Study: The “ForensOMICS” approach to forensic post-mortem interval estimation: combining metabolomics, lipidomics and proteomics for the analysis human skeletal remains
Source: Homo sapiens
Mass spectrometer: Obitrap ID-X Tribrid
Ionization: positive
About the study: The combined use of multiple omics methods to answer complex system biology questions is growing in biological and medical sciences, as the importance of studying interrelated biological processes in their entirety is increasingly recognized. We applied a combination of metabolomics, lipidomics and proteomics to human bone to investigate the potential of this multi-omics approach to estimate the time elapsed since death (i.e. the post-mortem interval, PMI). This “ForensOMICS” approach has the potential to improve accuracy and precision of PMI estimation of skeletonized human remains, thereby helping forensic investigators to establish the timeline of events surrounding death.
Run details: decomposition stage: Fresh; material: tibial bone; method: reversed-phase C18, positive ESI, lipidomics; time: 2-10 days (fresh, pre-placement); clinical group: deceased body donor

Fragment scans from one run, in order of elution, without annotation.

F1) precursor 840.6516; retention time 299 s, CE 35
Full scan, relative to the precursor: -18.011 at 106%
516.8645 ... 40%,
507.3655 ... 43%,
263.2460 ... 39%,
227.2005 ... 100%,
173.8984 ... 32%,
162.8180 ... 30%,
141.8855 ... 28%,
139.9489 ... 34%,
127.1384 ... 25%,
96.0139 ... 25%,
95.0854 ... 33%,
89.0462 ... 20%

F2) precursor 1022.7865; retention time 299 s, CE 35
795.9926 ... 100%,
586.3897 ... 87%,
518.3198 ... 89%,
514.4764 ... 87%,
226.8800 ... 85%,
192.0647 ... 71%,
187.8694 ... 77%,
175.9927 ... 71%,
134.9704 ... 62%,
124.8329 ... 57%,
111.9935 ... 63%

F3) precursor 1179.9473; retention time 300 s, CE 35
728.0627 ... 100%,
694.5551 ... 82%,
376.8734 ... 77%,
371.1234 ... 80%,
221.9986 ... 69%,
120.0686 ... 54%,
109.1199 ... 40%

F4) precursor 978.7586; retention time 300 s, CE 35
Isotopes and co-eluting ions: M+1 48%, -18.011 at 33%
896.6235 ... 68%,
631.0221 ... 63%,
546.6841 ... 77%,
542.4278 ... 68%,
521.3484 ... 100%,
381.2818 ... 64%,
356.2161 ... 73%,
278.0884 ... 74%,
265.9072 ... 63%,
239.8437 ... 62%,
191.9021 ... 51%,
129.1352 ... 46%,
126.1283 ... 53%,
121.1008 ... 43%

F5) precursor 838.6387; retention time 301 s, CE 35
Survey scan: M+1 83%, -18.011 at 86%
778.6157 ... 72%,
641.6746 ... 65%,
509.3831 ... 100%,
335.7776 ... 76%,
240.0349 ... 67%,
227.1282 ... 71%,
217.0692 ... 71%,
201.1141 ... 63%,
199.9824 ... 71%,
159.8459 ... 51%,
130.0597 ... 47%,
109.9084 ... 42%,
94.0063 ... 37%,
93.0697 ... 40%,
90.0666 ... 34%

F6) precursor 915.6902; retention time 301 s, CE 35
674.1812 ... 86%,
488.5206 ... 77%,
467.0885 ... 77%,
436.8203 ... 100%,
356.0013 ... 80%,
329.8542 ... 77%,
311.9988 ... 81%,
154.9906 ... 66%,
152.0173 ... 57%,
114.9326 ... 44%,
94.8922 ... 40%,
93.8859 ... 35%

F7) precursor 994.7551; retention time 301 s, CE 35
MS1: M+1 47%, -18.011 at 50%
520.8814 ... 91%,
489.2580 ... 89%,
396.6843 ... 95%,
302.7044 ... 90%,
237.2309 ... 91%,
208.0031 ... 94%,
185.1319 ... 92%,
157.8533 ... 75%,
156.9942 ... 75%,
134.8654 ... 72%,
134.8584 ... 66%,
132.8561 ... 67%,
121.1014 ... 81%,
119.9687 ... 53%,
119.0854 ... 62%,
111.0198 ... 61%,
107.0854 ... 100%,
105.0699 ... 68%,
101.9276 ... 56%

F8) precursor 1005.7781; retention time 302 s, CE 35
883.8184 ... 98%,
870.5409 ... 95%,
592.0714 ... 95%,
550.9428 ... 100%,
489.4751 ... 99%,
383.7845 ... 97%,
247.1111 ... 84%,
211.0847 ... 91%,
202.7953 ... 78%,
118.9537 ... 56%,
105.9615 ... 59%

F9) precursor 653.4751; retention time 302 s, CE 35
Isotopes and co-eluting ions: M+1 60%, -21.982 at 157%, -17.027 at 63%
653.4760 ... 100%,
576.4103 ... 1%,
380.4079 ... 2%,
317.2091 ... 10%,
315.1104 ... 1%,
259.1691 ... 2%,
222.2756 ... 1%,
221.9130 ... 1%,
150.9445 ... 1%,
140.0528 ... 1%,
89.0594 ... 3%

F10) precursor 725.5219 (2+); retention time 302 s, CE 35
1342.9683 ... 11%,
1213.8937 ... 13%,
1197.8312 ... 11%,
909.2481 ... 11%,
718.0042 ... 14%,
717.5102 ... 13%,
564.6780 ... 10%,
387.6588 ... 11%,
327.2023 ... 11%,
273.6320 ... 9%,
271.9850 ... 9%,
221.6405 ... 9%,
221.1387 ... 17%,
220.6389 ... 9%,
200.8191 ... 9%,
194.0897 ... 10%,
177.1122 ... 34%,
175.0960 ... 8%,
173.5309 ... 8%,
173.4637 ... 100%,
173.4542 ... 30%,
164.9877 ... 9%,
162.2203 ... 10%,
161.3768 ... 7%,
161.1180 ... 8%,
149.7480 ... 8%,
149.4988 ... 8%,
133.0859 ... 85%

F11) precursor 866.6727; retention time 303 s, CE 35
848.6716 ... 82%,
840.1567 ... 73%,
629.3714 ... 75%,
593.6130 ... 74%,
511.2280 ... 67%,
135.8758 ... 51%,
133.0859 ... 100%,
104.9987 ... 43%,
97.1013 ... 45%,
94.9093 ... 43%

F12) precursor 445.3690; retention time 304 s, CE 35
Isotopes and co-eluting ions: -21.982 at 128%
445.3683 ... 100%,
443.7234 ... 39%,
417.3745 ... 37%,
385.3476 ... 37%,
139.0756 ... 49%,
137.0597 ... 41%,
70.9527 ... 30%

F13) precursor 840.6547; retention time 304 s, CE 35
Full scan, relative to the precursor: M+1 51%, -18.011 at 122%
796.8612 ... 62%,
610.5289 ... 64%,
543.7193 ... 53%,
401.9518 ... 64%,
326.2124 ... 54%,
281.2785 ... 50%,
230.8087 ... 49%,
227.2005 ... 100%,
128.0202 ... 36%,
104.1355 ... 31%,
102.9431 ... 38%,
90.1055 ... 24%,
90.0482 ... 23%

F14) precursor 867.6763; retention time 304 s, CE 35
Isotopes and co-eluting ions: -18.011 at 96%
851.5911 ... 95%,
847.5929 ... 92%,
641.4877 ... 82%,
444.3623 ... 83%,
309.1330 ... 100%,
275.7586 ... 79%,
260.9635 ... 76%,
246.9617 ... 82%,
208.8148 ... 74%,
184.2092 ... 79%,
177.1745 ... 83%,
133.9529 ... 61%,
122.1144 ... 59%,
103.9820 ... 57%,
94.9754 ... 51%

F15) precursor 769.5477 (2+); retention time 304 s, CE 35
1366.9806 ... 9%,
819.1391 ... 9%,
730.4150 ... 9%,
674.3505 ... 9%,
639.3497 ... 8%,
611.1324 ... 9%,
603.2455 ... 9%,
558.9840 ... 9%,
418.4592 ... 9%,
385.3693 ... 13%,
341.3406 ... 14%,
278.9524 ... 8%,
221.1382 ... 17%,
199.1262 ... 10%,
177.1121 ... 31%,
173.4638 ... 100%,
173.4547 ... 34%,
173.0018 ... 7%,
158.0394 ... 7%,
138.6178 ... 7%,
133.0858 ... 73%

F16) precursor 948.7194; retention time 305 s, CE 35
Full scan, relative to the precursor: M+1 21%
932.6926 ... 96%,
830.1499 ... 79%,
702.0961 ... 58%,
629.0788 ... 56%,
500.9315 ... 52%,
382.8210 ... 55%,
341.3439 ... 61%,
304.0717 ... 51%,
208.0889 ... 54%,
177.1121 ... 67%,
160.1379 ... 45%,
158.8436 ... 52%,
133.0857 ... 100%,
127.9675 ... 39%,
104.8930 ... 34%,
101.0944 ... 34%

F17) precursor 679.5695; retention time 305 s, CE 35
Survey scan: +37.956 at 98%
616.4977 ... 100%,
429.6579 ... 47%,
203.8770 ... 45%,
95.1205 ... 51%

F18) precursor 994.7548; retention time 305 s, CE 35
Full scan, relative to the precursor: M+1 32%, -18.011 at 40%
685.5742 ... 97%,
426.1085 ... 84%,
405.1165 ... 90%,
350.1470 ... 100%,
342.8943 ... 90%,
332.2672 ... 100%,
323.8046 ... 98%,
289.3194 ... 83%,
186.0991 ... 72%,
183.7820 ... 72%,
145.1008 ... 67%,
100.0940 ... 54%

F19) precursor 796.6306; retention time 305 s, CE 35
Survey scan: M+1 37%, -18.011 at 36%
618.7588 ... 43%,
505.3538 ... 56%,
467.3738 ... 61%,
414.4349 ... 40%,
392.8542 ... 34%,
374.9734 ... 33%,
330.9093 ... 36%,
310.3199 ... 35%,
277.2166 ... 42%,
246.8446 ... 30%,
227.2009 ... 100%,
182.8259 ... 29%,
156.1264 ... 26%,
153.9863 ... 27%,
152.8950 ... 31%,
129.8410 ... 24%,
107.8948 ... 19%,
88.0599 ... 18%,
88.0088 ... 17%

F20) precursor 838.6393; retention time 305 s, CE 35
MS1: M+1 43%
493.3910 ... 85%,
400.2796 ... 100%,
299.0180 ... 89%,
210.0981 ... 91%,
173.9720 ... 64%,
136.1137 ... 58%,
133.9438 ... 63%,
123.1167 ... 60%,
109.1011 ... 66%,
107.0853 ... 45%,
95.0854 ... 44%,
94.0840 ... 43%,
92.0656 ... 46%

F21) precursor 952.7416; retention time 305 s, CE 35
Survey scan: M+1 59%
865.6929 ... 47%,
605.4789 ... 77%,
364.7383 ... 38%,
293.2114 ... 100%,
210.9051 ... 34%,
185.8960 ... 28%,
130.0318 ... 27%

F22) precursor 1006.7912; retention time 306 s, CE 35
581.7130 ... 99%,
507.4673 ... 100%,
314.8761 ... 86%,
237.1626 ... 75%,
205.2405 ... 76%,
193.8942 ... 74%,
113.1399 ... 56%,
107.0854 ... 54%,
99.9192 ... 45%

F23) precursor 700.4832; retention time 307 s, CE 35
619.8971 ... 21%,
375.8024 ... 21%,
276.2560 ... 22%,
236.7436 ... 21%,
224.7751 ... 23%,
177.1130 ... 22%,
144.0642 ... 23%,
133.0867 ... 68%,
131.9790 ... 21%,
89.0603 ... 100%

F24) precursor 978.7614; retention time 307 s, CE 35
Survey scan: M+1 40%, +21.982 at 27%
631.4901 ... 71%,
604.7671 ... 40%,
487.3394 ... 36%,
455.4118 ... 32%,
391.7600 ... 30%,
351.9472 ... 33%,
341.3410 ... 31%,
293.2109 ... 100%,
277.2166 ... 36%,
250.1336 ... 32%,
219.2094 ... 40%,
109.1012 ... 26%,
107.0853 ... 33%

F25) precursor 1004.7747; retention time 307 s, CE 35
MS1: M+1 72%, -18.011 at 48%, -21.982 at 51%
848.6835 ... 98%,
618.8791 ... 99%,
404.3471 ... 95%,
351.8378 ... 100%,
309.3153 ... 92%,
288.6868 ... 87%,
247.2037 ... 90%,
228.1708 ... 82%,
179.1433 ... 97%,
127.0920 ... 70%,
99.9105 ... 48%

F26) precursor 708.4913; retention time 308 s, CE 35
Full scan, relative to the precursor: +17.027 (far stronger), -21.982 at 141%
708.4986 ... 100%,
691.4681 ... 21%,
670.4934 ... 16%,
663.4590 ... 77%,
607.3969 ... 51%,
551.3338 ... 56%,
495.2716 ... 97%,
439.2071 ... 40%,
383.1449 ... 44%,
300.9141 ... 13%,
296.9684 ... 13%,
290.9321 ... 14%,
233.1922 ... 14%,
227.2019 ... 33%,
133.0869 ... 40%,
132.9016 ... 15%,
123.9207 ... 13%,
89.0603 ... 24%

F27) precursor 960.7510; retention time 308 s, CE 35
654.3908 ... 93%,
637.6119 ... 93%,
492.0012 ... 100%,
387.6514 ... 87%,
262.0476 ... 93%,
259.7100 ... 86%,
248.0647 ... 83%,
246.8095 ... 76%,
214.2172 ... 89%,
195.9921 ... 70%,
192.0464 ... 71%,
180.8993 ... 73%,
117.0114 ... 67%,
100.8658 ... 43%,
97.8650 ... 45%

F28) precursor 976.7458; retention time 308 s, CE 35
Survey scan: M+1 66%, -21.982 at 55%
976.7374 ... 100%,
565.4472 ... 84%,
480.8186 ... 76%,
293.2106 ... 84%,
177.8432 ... 66%,
147.8697 ... 62%,
136.8778 ... 63%,
115.0140 ... 52%,
111.9456 ... 48%

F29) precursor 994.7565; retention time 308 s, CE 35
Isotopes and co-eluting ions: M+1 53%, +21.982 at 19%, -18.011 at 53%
652.1871 ... 89%,
544.3138 ... 100%,
404.4783 ... 77%,
274.9274 ... 74%,
167.9332 ... 62%,
161.8593 ... 67%,
160.0260 ... 65%,
153.8204 ... 56%,
113.1002 ... 44%,
107.0855 ... 81%

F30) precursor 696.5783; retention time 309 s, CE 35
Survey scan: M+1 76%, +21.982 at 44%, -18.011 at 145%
568.0283 ... 86%,
359.1617 ... 84%,
271.0270 ... 72%,
252.9046 ... 71%,
197.8525 ... 100%,
111.8521 ... 72%,
108.0628 ... 72%,
100.0490 ... 80%,
89.0596 ... 99%

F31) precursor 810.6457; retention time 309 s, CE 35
791.4447 ... 87%,
732.7878 ... 93%,
630.9468 ... 83%,
532.0480 ... 84%,
526.7340 ... 100%,
287.1858 ... 92%,
264.1795 ... 72%,
227.9540 ... 71%,
224.8110 ... 67%,
211.1040 ... 69%,
176.9450 ... 64%,
167.8918 ... 76%,
116.0019 ... 49%,
109.1008 ... 53%,
92.0774 ... 38%,
92.0212 ... 36%

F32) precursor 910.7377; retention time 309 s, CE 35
657.3873 ... 94%,
655.8768 ... 87%,
605.0074 ... 81%,
555.9374 ... 85%,
449.3600 ... 92%,
415.0736 ... 100%,
397.6624 ... 83%,
314.7449 ... 66%,
309.7736 ... 83%,
188.1088 ... 65%,
179.9740 ... 63%,
144.8456 ... 65%

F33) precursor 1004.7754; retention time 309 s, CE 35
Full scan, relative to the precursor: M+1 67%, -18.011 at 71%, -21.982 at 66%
957.3496 ... 90%,
888.3481 ... 86%,
863.2402 ... 89%,
741.9672 ... 97%,
665.8601 ... 89%,
578.0931 ... 84%,
539.9691 ... 95%,
435.4579 ... 87%,
293.2106 ... 100%,
285.0027 ... 85%,
277.2161 ... 87%,
270.2881 ... 72%,
256.9661 ... 80%,
214.8950 ... 72%,
212.0441 ... 71%,
161.9969 ... 67%,
142.9555 ... 62%,
114.0999 ... 57%,
107.9133 ... 49%

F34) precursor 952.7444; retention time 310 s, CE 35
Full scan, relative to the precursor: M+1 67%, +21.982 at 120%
643.4586 ... 68%,
514.0435 ... 70%,
510.6556 ... 68%,
481.2264 ... 70%,
430.8954 ... 67%,
321.0483 ... 59%,
293.2115 ... 100%,
286.8365 ... 56%,
241.2740 ... 59%,
192.0135 ... 51%,
170.0436 ... 53%,
95.0853 ... 50%

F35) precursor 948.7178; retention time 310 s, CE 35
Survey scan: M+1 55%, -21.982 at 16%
664.8828 ... 90%,
554.8940 ... 92%,
536.3559 ... 80%,
356.7360 ... 93%,
285.0575 ... 100%,
160.0455 ... 60%,
124.1448 ... 76%,
116.0206 ... 55%,
111.1501 ... 61%,
104.9018 ... 52%,
95.9297 ... 50%

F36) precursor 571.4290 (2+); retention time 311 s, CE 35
1104.1212 ... 14%,
555.4365 ... 54%,
373.2339 ... 40%,
372.2319 ... 23%,
298.5961 ... 13%,
233.9907 ... 13%,
227.3840 ... 12%,
224.2337 ... 12%,
209.0691 ... 12%,
177.1123 ... 28%,
173.4599 ... 100%,
159.5628 ... 11%,
149.1858 ... 11%,
148.9059 ... 11%,
147.3750 ... 24%,
147.3653 ... 24%,
147.3551 ... 43%,
147.3449 ... 13%,
134.1804 ... 10%,
134.0890 ... 18%,
133.4208 ... 9%,
133.0859 ... 87%,
132.0174 ... 10%,
122.4062 ... 9%,
121.7328 ... 9%,
120.8488 ... 9%,
108.9001 ... 8%

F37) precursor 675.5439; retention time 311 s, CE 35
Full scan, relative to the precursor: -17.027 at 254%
675.5416 ... 3%,
184.0735 ... 100%,
124.9998 ... 5%,
86.0964 ... 8%

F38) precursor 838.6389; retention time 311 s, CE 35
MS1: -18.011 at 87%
682.3699 ... 100%,
471.0214 ... 99%,
318.9779 ... 79%,
149.1321 ... 65%,
133.0855 ... 64%,
109.1010 ... 47%

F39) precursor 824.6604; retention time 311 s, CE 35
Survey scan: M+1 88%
824.6699 ... 100%,
593.2431 ... 100%,
446.3185 ... 86%,
423.9555 ... 79%,
405.8372 ... 98%,
345.1266 ... 73%,
157.9227 ... 64%,
116.1132 ... 48%,
102.0996 ... 48%

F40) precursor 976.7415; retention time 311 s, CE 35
976.7543 ... 100%,
760.7234 ... 67%,
757.1582 ... 54%,
722.4728 ... 53%,
668.8110 ... 52%,
645.4602 ... 55%,
642.0220 ... 53%,
631.0682 ... 60%,
623.5070 ... 56%,
515.1911 ... 54%,
431.6865 ... 59%,
239.1630 ... 55%,
200.1131 ... 55%,
155.9282 ... 41%,
140.0820 ... 39%
